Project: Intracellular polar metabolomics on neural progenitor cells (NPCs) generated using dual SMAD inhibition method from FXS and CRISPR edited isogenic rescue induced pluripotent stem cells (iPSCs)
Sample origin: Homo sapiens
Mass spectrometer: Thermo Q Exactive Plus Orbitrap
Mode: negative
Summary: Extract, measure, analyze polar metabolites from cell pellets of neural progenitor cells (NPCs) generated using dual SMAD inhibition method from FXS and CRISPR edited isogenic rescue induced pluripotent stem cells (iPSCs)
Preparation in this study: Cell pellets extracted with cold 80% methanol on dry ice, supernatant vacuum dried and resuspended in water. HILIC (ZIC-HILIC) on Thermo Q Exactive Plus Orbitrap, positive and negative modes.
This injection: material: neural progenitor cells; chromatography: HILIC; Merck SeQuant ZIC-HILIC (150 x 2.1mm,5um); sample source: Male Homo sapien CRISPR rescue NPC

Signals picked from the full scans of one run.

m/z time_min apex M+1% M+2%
187.073 3.39 1.5e5 - -
215.093 3.39 1.5e5 - -
170.046 3.39 1.5e5 - -
208.061 3.39 1.2e5 - -
238.085 3.39 1.0e5 - -
190.061 3.39 9.9e4 - -
294.111 3.39 9.7e4 - -
174.041 3.39 9.4e4 - -
216.052 3.39 8.8e4 - -
187.098 3.39 8.4e4 - -
170.081 3.41 1.3e5 - -
165.018 3.41 8.8e4 - -
134.052 3.43 3.5e5 - -
134.096 3.43 1.1e5 - -
127.002 3.43 8.3e4 - -
117.054 3.48 1.8e5 - -
207.066 3.48 1.4e5 - -
162.077 3.51 3.1e5 - -
172.070 3.51 1.6e5 - -
84.027 3.51 1.4e5 - -
121.003 3.51 1.2e5 - -
84.044 3.51 1.1e5 - -
172.051 3.51 9.9e4 - -
179.082 3.51 8.9e4 - -
114.935 3.51 8.7e4 - -
135.055 3.53 3.8e5 - -
238.108 3.53 2.3e5 - -
79.029 3.53 1.3e5 - -
189.041 3.53 1.2e5 - -
103.002 3.53 1.1e5 - -
119.043 3.53 9.8e4 - -
181.061 3.53 9.8e4 - -
94.003 3.55 4.4e5 - -
140.045 3.55 1.9e5 - -
197.092 3.55 1.4e5 - -
146.024 3.55 1.2e5 - -
135.038 3.55 1.1e5 - -
204.052 3.55 1.0e5 - -
90.026 3.55 9.3e4 - -
220.084 3.55 9.0e4 - -
192.066 3.55 8.8e4 - -
154.086 3.55 8.8e4 - -
80.964 3.58 8.7e5 - -
134.041 3.58 3.5e5 - -
138.018 3.58 1.7e5 - -
134.030 3.58 1.0e5 - -
298.156 3.58 9.1e4 - -
87.044 3.60 4.9e5 - -
203.001 3.60 4.1e5 - -
123.901 3.60 1.2e5 - -
134.061 3.60 9.3e4 - -
93.044 3.62 2.6e5 - -
154.983 3.62 1.9e5 - -
170.081 3.62 1.0e5 - -
195.077 3.62 8.6e4 - -
146.045 3.62 8.6e4 - -
210.931 3.65 1.1e5 - -
175.080 3.65 8.8e4 - -
194.905 3.67 8.3e5 - -
133.991 3.67 6.3e5 - -
114.027 3.67 9.9e4 - -
116.927 3.70 7.5e5 - -
150.055 3.70 5.8e5 - -
199.108 3.70 9.6e4 - -
185.111 3.70 8.7e4 - -
97.003 3.72 1.3e5 - -
133.997 3.72 1.1e5 - -
153.066 3.72 1.0e5 - -
172.051 3.72 1.0e5 - -
141.029 3.72 9.7e4 - -
122.054 3.72 8.5e4 - -
87.007 3.74 7.0e5 - -
90.026 3.74 9.9e4 - -
134.061 3.74 8.3e4 - -
191.082 3.77 8.3e5 - -
134.052 3.77 3.0e5 - -
132.041 3.77 1.2e5 - -
148.039 3.77 8.8e4 - -
134.041 3.79 3.0e5 - -
155.946 3.81 2.3e5 - -
125.071 3.81 8.8e4 - -
143.070 3.81 8.6e4 - -
259.095 3.81 8.6e4 - -
194.939 3.84 1.3e5 - -
100.998 3.86 1.4e5 - -
84.027 3.86 1.3e5 - -
97.003 3.86 1.2e5 - -
94.040 3.86 1.1e5 - -
155.045 3.86 1.0e5 - -
124.015 3.86 8.5e4 - -
162.066 3.89 9.0e5 - -
189.077 3.89 8.4e5 - -
146.071 3.89 7.9e5 - -
177.077 3.89 7.2e5 - -
210.078 3.89 7.2e5 - -
187.062 3.89 7.1e5 - -
173.082 3.89 6.7e5 - -
173.046 3.89 6.6e5 - -
225.089 3.89 6.6e5 - -
160.051 3.89 6.6e5 - -
133.040 3.89 6.6e5 - -
146.035 3.89 6.5e5 - -
119.024 3.89 6.3e5 - -
89.013 3.89 5.7e5 - -
116.024 3.89 5.7e5 - -
183.067 3.89 5.7e5 - -
214.073 3.89 5.6e5 - -
201.078 3.89 5.2e5 - -
156.056 3.89 5.2e5 - -
212.094 3.89 5.0e5 - -
119.060 3.89 4.9e5 - -
158.046 3.89 4.7e5 - -
135.055 3.89 4.7e5 - -
228.089 3.89 4.6e5 - -
185.082 3.89 4.6e5 - -
164.046 3.89 4.2e5 - -
200.057 3.89 4.0e5 - -
155.035 3.89 3.8e5 - -
174.066 3.89 3.6e5 - -
147.030 3.89 3.5e5 - -
142.040 3.89 3.5e5 - -
158.071 3.89 3.4e5 - -
239.105 3.89 3.3e5 - -
188.057 3.89 3.3e5 - -
191.057 3.89 3.3e5 - -
164.082 3.89 3.2e5 - -
158.035 3.89 3.2e5 - -
135.066 3.89 3.2e5 - -
203.093 3.89 3.1e5 - -
211.073 3.89 3.0e5 - -
243.100 3.89 2.9e5 - -
242.104 3.89 2.8e5 - -
199.061 3.89 2.8e5 - -
227.104 3.89 2.7e5 - -
191.093 3.89 2.7e5 - -
182.046 3.89 2.7e5 - -
230.104 3.89 2.6e5 - -
188.093 3.89 2.6e5 - -
199.073 3.89 2.6e5 - -
241.084 3.89 2.4e5 - -
255.100 3.89 2.4e5 - -
240.089 3.89 2.3e5 - -
162.030 3.89 2.3e5 - -
176.082 3.89 2.3e5 - -
115.029 3.89 2.2e5 - -
203.057 3.89 2.2e5 - -
226.073 3.89 2.1e5 - -
215.093 3.89 2.1e5 - -
205.072 3.89 2.1e5 - -
178.061 3.89 2.1e5 - -
172.051 3.89 2.0e5 - -
217.072 3.89 2.0e5 - -
218.104 3.89 1.9e5 - -
232.084 3.89 1.9e5 - -
151.061 3.89 1.9e5 - -
251.105 3.89 1.9e5 - -
122.071 3.89 1.9e5 - -
229.084 3.89 1.9e5 - -
177.041 3.89 1.9e5 - -
201.089 3.89 1.8e5 - -
213.077 3.89 1.8e5 - -
117.045 3.89 1.7e5 - -
165.041 3.89 1.7e5 - -
269.116 3.89 1.6e5 - -
252.100 3.89 1.6e5 - -
144.019 3.89 1.6e5 - -
257.116 3.89 1.5e5 - -
219.088 3.89 1.5e5 - -
227.068 3.89 1.5e5 - -
253.121 3.89 1.4e5 - -
266.116 3.89 1.4e5 - -
264.100 3.89 1.4e5 - -
189.041 3.89 1.4e5 - -
220.083 3.89 1.4e5 - -
240.100 3.89 1.4e5 - -
108.032 3.89 1.4e5 - -
253.084 3.89 1.4e5 - -
146.045 3.89 1.3e5 - -
180.077 3.89 1.3e5 - -
268.095 3.89 1.3e5 - -
231.100 3.89 1.3e5 - -
226.109 3.89 1.3e5 - -
192.077 3.89 1.3e5 - -
249.089 3.89 1.3e5 - -
267.100 3.89 1.2e5 - -
178.072 3.89 1.2e5 - -
258.100 3.89 1.2e5 - -
187.073 3.89 1.2e5 - -
271.095 3.89 1.2e5 - -
282.111 3.89 1.2e5 - -
187.081 3.89 1.2e5 - -
168.049 3.89 1.2e5 - -
207.088 3.89 1.2e5 - -
115.050 3.89 1.1e5 - -
226.084 3.89 1.1e5 - -
270.100 3.89 1.0e5 - -
163.049 3.89 1.0e5 - -
245.115 3.89 1.0e5 - -
296.127 3.89 1.0e5 - -
242.068 3.89 9.8e4 - -
